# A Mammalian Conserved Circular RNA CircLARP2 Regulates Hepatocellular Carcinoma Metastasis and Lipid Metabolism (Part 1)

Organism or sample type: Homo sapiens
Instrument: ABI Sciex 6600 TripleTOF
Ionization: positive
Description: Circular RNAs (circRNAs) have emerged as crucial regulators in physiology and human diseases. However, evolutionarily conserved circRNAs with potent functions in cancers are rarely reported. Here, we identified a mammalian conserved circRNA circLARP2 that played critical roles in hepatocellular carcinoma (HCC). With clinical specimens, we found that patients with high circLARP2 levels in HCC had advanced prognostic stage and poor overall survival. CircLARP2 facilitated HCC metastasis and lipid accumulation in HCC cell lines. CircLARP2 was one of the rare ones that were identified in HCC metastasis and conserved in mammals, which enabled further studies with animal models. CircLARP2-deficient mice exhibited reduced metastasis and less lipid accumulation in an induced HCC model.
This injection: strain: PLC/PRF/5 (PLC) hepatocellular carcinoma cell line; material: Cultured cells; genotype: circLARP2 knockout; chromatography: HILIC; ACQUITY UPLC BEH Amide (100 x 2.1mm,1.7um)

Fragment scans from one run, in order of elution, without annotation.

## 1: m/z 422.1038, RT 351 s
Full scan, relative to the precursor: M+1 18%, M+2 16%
peak_mz | intensity [%]
----- | -----
164.0311 | 46
173.0200 | 15
198.9721 | 15
291.0130 | 15
314.0624 | 15
422.1101 | 100

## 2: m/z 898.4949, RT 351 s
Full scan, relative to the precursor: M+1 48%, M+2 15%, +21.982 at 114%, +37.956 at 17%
peak_mz | intensity [%]
----- | -----
62.9808 | 1
164.0275 | 2
164.0347 | 1
180.0002 | 1
354.1654 | 1
473.2618 | 1
473.3077 | 1
593.3072 | 2
611.3158 | 3
621.3244 | 1
641.3150 | 1
641.3577 | 5
641.4005 | 1
692.3435 | 3
692.3620 | 2
692.4064 | 2
710.3175 | 1
710.3587 | 4
710.3962 | 7
740.4304 | 3
763.4106 | 2
781.4144 | 5
781.4498 | 7
862.5170 | 2
880.4542 | 2
880.5001 | 2
895.6844 | 2
898.4875 | 100

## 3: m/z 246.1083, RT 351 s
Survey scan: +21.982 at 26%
peak_mz | intensity [%]
----- | -----
62.9831 | 40
70.0624 | 20
82.0597 | 20
85.0330 | 20
97.0300 | 20
120.0003 | 40
124.0516 | 100
133.0375 | 20
152.0697 | 20
164.0203 | 20
164.0347 | 20
164.0743 | 40
175.0927 | 20
182.0838 | 20
200.0936 | 80

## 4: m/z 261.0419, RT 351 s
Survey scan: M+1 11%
peak_mz | intensity [%]
----- | -----
62.9831 | 23
84.0459 | 16
84.0523 | 4
86.0963 | 16
86.1041 | 8
90.0590 | 4
120.0018 | 100
132.1007 | 4
142.0377 | 4
164.0275 | 42

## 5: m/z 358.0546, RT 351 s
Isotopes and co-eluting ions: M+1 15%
peak_mz | intensity [%]
----- | -----
119.9988 | 50
164.0311 | 100
341.0999 | 10

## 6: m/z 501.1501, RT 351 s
peak_mz | intensity [%]
----- | -----
120.0049 | 10
164.0221 | 20
173.0200 | 10
219.0628 | 100
257.1520 | 10
305.0508 | 20
305.0729 | 10
360.1006 | 30
360.1166 | 57
483.2307 | 10
501.1496 | 20

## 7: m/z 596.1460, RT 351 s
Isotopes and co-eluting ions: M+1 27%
peak_mz | intensity [%]
----- | -----
164.0185 | 17
164.0293 | 6
173.0256 | 17
261.0357 | 6
305.0704 | 17
314.0126 | 6
314.0549 | 23
336.0734 | 6
358.0476 | 6
358.0556 | 11
402.0692 | 17
402.0889 | 11
411.0623 | 6
433.0353 | 6
446.0834 | 6
446.1042 | 11
446.1279 | 6
455.1185 | 100
477.0632 | 6
477.1369 | 6
499.0818 | 6

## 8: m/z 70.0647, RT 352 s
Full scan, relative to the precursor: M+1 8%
peak_mz | intensity [%]
----- | -----
70.0695 | 100

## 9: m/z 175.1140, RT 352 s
peak_mz | intensity [%]
----- | -----
43.0177 | 1
43.0306 | 1
60.0570 | 6
70.0648 | 100
71.0457 | 2
72.0823 | 1
97.0771 | 1
98.0599 | 1
112.0757 | 2
116.0708 | 3
130.0977 | 2

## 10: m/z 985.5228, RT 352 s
peak_mz | intensity [%]
----- | -----
639.3525 | 50
799.4020 | 50
809.4215 | 100
809.4575 | 100
866.3143 | 50
896.4673 | 50
967.5129 | 50
976.4502 | 50
982.4180 | 50

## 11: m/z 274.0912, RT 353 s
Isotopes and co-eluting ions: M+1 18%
peak_mz | intensity [%]
----- | -----
95.0470 | 33
96.0401 | 33
113.9774 | 33
121.0246 | 100
121.0339 | 67
124.0313 | 33
150.0438 | 33
151.0300 | 33
167.0359 | 33
189.0108 | 33

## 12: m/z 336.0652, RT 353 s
peak_mz | intensity [%]
----- | -----
62.9797 | 67
119.9988 | 33
195.0040 | 100
195.0118 | 33
203.0483 | 33
336.0657 | 67

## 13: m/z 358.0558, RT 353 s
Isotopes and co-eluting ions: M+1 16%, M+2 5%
peak_mz | intensity [%]
----- | -----
84.0781 | 9
120.0049 | 78
164.0293 | 100
209.0673 | 9
216.9900 | 9
341.0844 | 9

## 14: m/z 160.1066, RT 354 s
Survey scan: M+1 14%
peak_mz | intensity [%]
----- | -----
55.0519 | 67
56.0500 | 33
59.0452 | 33
83.0453 | 33
100.0724 | 100
101.0631 | 33

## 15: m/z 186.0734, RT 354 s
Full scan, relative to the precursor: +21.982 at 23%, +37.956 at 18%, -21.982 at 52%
peak_mz | intensity [%]
----- | -----
100.9896 | 100
117.9800 | 100
118.9957 | 100

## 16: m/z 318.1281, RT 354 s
peak_mz | intensity [%]
----- | -----
108.0511 | 40
109.0305 | 20
136.0496 | 20
154.0550 | 100
186.0798 | 20
189.0146 | 20

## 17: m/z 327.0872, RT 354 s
peak_mz | intensity [%]
----- | -----
112.9580 | 8
117.9861 | 8
117.9953 | 8
118.9880 | 8
141.9841 | 100
176.0628 | 17
195.0981 | 8
209.9765 | 8
238.9951 | 8
242.1379 | 8
309.0693 | 8
327.0920 | 8

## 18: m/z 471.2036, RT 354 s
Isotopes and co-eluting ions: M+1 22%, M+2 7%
peak_mz | intensity [%]
----- | -----
120.0018 | 20
123.0488 | 20
123.0566 | 20
128.9461 | 20
186.0875 | 20
189.0030 | 20
226.0623 | 20
243.0945 | 40
243.1054 | 20
269.0723 | 20
305.0115 | 20
340.1066 | 20
349.0588 | 20
351.1465 | 40
351.1781 | 100
358.1193 | 60
374.0134 | 20

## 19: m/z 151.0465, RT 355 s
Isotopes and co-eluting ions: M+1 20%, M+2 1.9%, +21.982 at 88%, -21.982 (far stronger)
peak_mz | intensity [%]
----- | -----
74.0013 | 100
74.0086 | 50
76.0387 | 100

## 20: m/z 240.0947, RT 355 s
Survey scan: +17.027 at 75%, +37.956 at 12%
peak_mz | intensity [%]
----- | -----
70.0659 | 100
151.0472 | 100
169.0578 | 100
222.1705 | 50

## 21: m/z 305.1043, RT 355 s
peak_mz | intensity [%]
----- | -----
62.9819 | 10
84.0459 | 2
86.0936 | 3
120.0049 | 53
164.0292 | 100
173.0274 | 2
174.0177 | 5
174.0307 | 2
176.0702 | 9
260.0738 | 2

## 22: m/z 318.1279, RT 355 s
peak_mz | intensity [%]
----- | -----
119.9910 | 20
136.0414 | 20
154.0585 | 100
164.0220 | 20
189.0126 | 20

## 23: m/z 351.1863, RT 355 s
peak_mz | intensity [%]
----- | -----
60.0570 | 13
70.0659 | 20
84.0742 | 7
85.0796 | 13
87.0730 | 7
96.0401 | 7
97.0231 | 7
112.0726 | 27
112.0830 | 13
128.0668 | 100
130.0831 | 7
140.0650 | 7
140.0783 | 7
142.0845 | 7
146.0209 | 7
170.0825 | 13
170.0954 | 7
172.0860 | 20
172.1062 | 27
173.1013 | 7
174.0381 | 7
189.1305 | 13
196.1122 | 7
214.1036 | 7
231.1422 | 65
256.1141 | 20
256.1299 | 20
315.1615 | 13

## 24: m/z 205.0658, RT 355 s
peak_mz | intensity [%]
----- | -----
60.0820 | 33
62.9797 | 33
68.0435 | 33
70.0577 | 33
70.0648 | 100
71.0480 | 33
85.0135 | 100
85.0265 | 33
86.0337 | 67
87.0468 | 33
97.0729 | 33
110.0571 | 33
115.0842 | 100
128.0636 | 33
142.0577 | 33

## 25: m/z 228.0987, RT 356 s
peak_mz | intensity [%]
----- | -----
60.0777 | 33
84.0768 | 33
86.0988 | 100
95.0593 | 33
96.0538 | 33
104.1059 | 33
125.0018 | 100
125.0081 | 33
157.0854 | 33
165.0927 | 33
184.0649 | 33

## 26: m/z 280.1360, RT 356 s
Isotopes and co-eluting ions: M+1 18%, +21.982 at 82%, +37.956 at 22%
peak_mz | intensity [%]
----- | -----
72.0762 | 67
97.0286 | 67
102.0870 | 33
104.1088 | 67
112.0384 | 33
118.0792 | 33
123.0706 | 67
150.0300 | 33
198.1047 | 33
209.0936 | 33
216.1275 | 100
221.0158 | 67
221.0283 | 33

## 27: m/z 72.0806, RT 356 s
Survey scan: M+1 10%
peak_mz | intensity [%]
----- | -----
72.0811 | 67
72.0882 | 100

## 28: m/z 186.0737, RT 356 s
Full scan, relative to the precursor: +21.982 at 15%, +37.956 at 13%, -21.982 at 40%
peak_mz | intensity [%]
----- | -----
70.0589 | 33
118.9957 | 100

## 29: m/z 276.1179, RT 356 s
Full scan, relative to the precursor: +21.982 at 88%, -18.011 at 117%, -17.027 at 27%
peak_mz | intensity [%]
----- | -----
97.0300 | 50
132.0797 | 100
148.0332 | 50
170.0478 | 50
170.0606 | 100
230.1073 | 50
276.1206 | 50

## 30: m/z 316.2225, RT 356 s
peak_mz | intensity [%]
----- | -----
72.0429 | 100
84.0807 | 100
99.0866 | 100
100.0696 | 100
102.0530 | 100
144.1101 | 100
184.0840 | 100
200.1234 | 100
219.0752 | 100
